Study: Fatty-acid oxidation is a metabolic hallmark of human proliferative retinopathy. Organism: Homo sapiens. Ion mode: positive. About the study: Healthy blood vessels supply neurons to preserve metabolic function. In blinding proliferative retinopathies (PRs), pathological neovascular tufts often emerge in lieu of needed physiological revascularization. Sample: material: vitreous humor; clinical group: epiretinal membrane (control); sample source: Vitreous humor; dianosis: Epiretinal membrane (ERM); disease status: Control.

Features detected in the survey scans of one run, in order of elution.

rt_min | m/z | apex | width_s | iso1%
8.10 | 391.039 | 1.9e5 | 5 | -
8.10 | 430.958 | 1.6e5 | 6 | -
8.10 | 170.055 | 1.6e5 | 4 | -
8.10 | 326.973 | 1.2e5 | 7 | -
8.10 | 501.032 | 7.8e4 | 6 | -
8.10 | 124.037 | 7.4e4 | 5 | -
8.10 | 514.088 | 7.2e4 | 3 | -
8.10 | 599.010 | 7.2e4 | 5 | -
8.10 | 175.119 | 7.1e4 | 5 | -
8.10 | 619.155 | 5.3e4 | 4 | -
8.10 | 727.142 | 5.3e4 | 5 | -
8.11 | 101.071 | 7.2e5 | 5 | 4
8.11 | 310.999 | 4.7e5 | 7 | 6
8.11 | 479.051 | 3.3e5 | 5 | 15
8.11 | 168.006 | 2.7e5 | 4 | -
8.11 | 171.076 | 2.6e5 | 5 | -
8.11 | 711.168 | 2.5e5 | 5 | 24
8.11 | 169.055 | 1.6e5 | 4 | -
8.11 | 337.110 | 1.5e5 | 5 | -
8.11 | 106.086 | 1.4e5 | 5 | -
8.11 | 193.058 | 1.3e5 | 4 | -
8.11 | 696.197 | 1.3e5 | 5 | -
8.11 | 647.102 | 1.2e5 | 4 | -
8.11 | 185.029 | 7.4e4 | 3 | -
8.11 | 186.030 | 7.2e4 | 4 | -
8.11 | 495.025 | 7.0e4 | 5 | -
8.11 | 529.148 | 5.9e4 | 5 | -
8.11 | 606.100 | 5.8e4 | 3 | -
8.11 | 620.991 | 4.9e4 | 4 | -
8.12 | 184.097 | 1.8e5 | 20 | -
8.12 | 611.168 | 9.6e4 | 5 | -
8.12 | 136.097 | 7.0e4 | 8 | -
8.12 | 129.066 | 6.6e4 | 5 | -
8.12 | 669.084 | 6.4e4 | 5 | -
8.12 | 102.055 | 6.2e4 | 6 | -
8.12 | 185.037 | 5.7e4 | 5 | -
8.12 | 535.130 | 5.6e4 | 5 | -
8.12 | 574.067 | 5.2e4 | 3 | -
8.12 | 446.932 | 4.8e4 | 7 | -
8.12 | 408.976 | 4.7e4 | 6 | -
8.13 | 169.055 | 1.3e5 | 4 | -
8.13 | 130.054 | 5.8e4 | 5 | -
8.13 | 226.050 | 5.2e4 | 4 | -
8.14 | 149.023 | 6.1e5 | 5 | -
8.14 | 427.079 | 1.3e5 | 7 | -
8.14 | 130.053 | 9.8e4 | 4 | -
8.14 | 707.150 | 4.6e4 | 6 | -
8.14 | 259.028 | 7.0e4 | 8 | -
8.14 | 87.092 | 6.3e4 | 5 | -
8.15 | 76.076 | 7.5e5 | 6 | -
8.15 | 214.086 | 8.3e4 | 3 | -
8.16 | 84.044 | 6.7e5 | 4 | -
8.16 | 332.981 | 8.9e4 | 5 | -
8.17 | 327.015 | 1.3e5 | 6 | -
8.17 | 157.097 | 1.2e5 | 4 | -
8.18 | 217.107 | 5.5e5 | 5 | -
8.20 | 70.065 | 8.3e5 | 5 | 3
8.20 | 160.035 | 1.7e5 | 4 | -
8.21 | 296.010 | 5.1e4 | 4 | -
8.22 | 151.144 | 3.3e5 | 3 | -
8.23 | 217.107 | 6.0e5 | 3 | -
8.23 | 72.044 | 5.0e4 | 34 | -
8.24 | 180.904 | 2.0e5 | 13 | -
8.24 | 322.887 | 5.6e4 | 12 | -
8.24 | 429.240 | 4.6e4 | 15 | -
8.25 | 158.964 | 1.8e5 | 13 | -
8.25 | 284.889 | 1.1e5 | 12 | -
8.25 | 288.922 | 6.7e4 | 18 | -
8.26 | 242.926 | 1.2e5 | 13 | -
8.27 | 232.918 | 1.4e5 | 12 | -
8.27 | 217.130 | 5.5e4 | 4 | -
8.28 | 164.930 | 6.9e5 | 11 | -
8.28 | 226.952 | 4.2e5 | 14 | 4
8.28 | 254.899 | 8.1e4 | 12 | -
8.28 | 83.060 | 5.8e5 | 16 | -
8.28 | 157.084 | 1.1e5 | 14 | -
8.28 | 290.160 | 7.9e4 | 4 | -
8.29 | 203.139 | 2.8e5 | 4 | -
8.29 | 230.096 | 1.0e5 | 5 | -
8.31 | 142.948 | 4.7e5 | 19 | -
8.31 | 266.152 | 1.1e5 | 12 | 15
8.32 | 186.113 | 9.0e5 | 4 | 8
8.32 | 132.077 | 8.9e5 | 2 | -
8.32 | 149.023 | 7.0e5 | 16 | -
8.32 | 217.107 | 5.8e5 | 5 | -
8.32 | 90.977 | 2.2e5 | 27 | -
8.32 | 214.084 | 8.4e4 | 5 | -
8.33 | 247.160 | 1.2e5 | 4 | -
8.33 | 124.938 | 5.3e4 | 14 | -
8.35 | 152.022 | 3.7e5 | 2 | -
8.35 | 125.096 | 6.2e4 | 42 | -
8.35 | 137.071 | 6.2e5 | 3 | -
8.35 | 117.102 | 4.7e4 | 7 | -
8.36 | 142.086 | 6.1e4 | 27 | -
8.37 | 192.015 | 1.1e5 | 4 | -
8.37 | 317.982 | 5.1e4 | 4 | -
8.38 | 90.055 | 9.4e5 | 3 | -
8.38 | 152.022 | 8.0e5 | 3 | 5
8.38 | 155.056 | 6.7e4 | 4 | -
8.38 | 138.074 | 6.3e4 | 4 | -
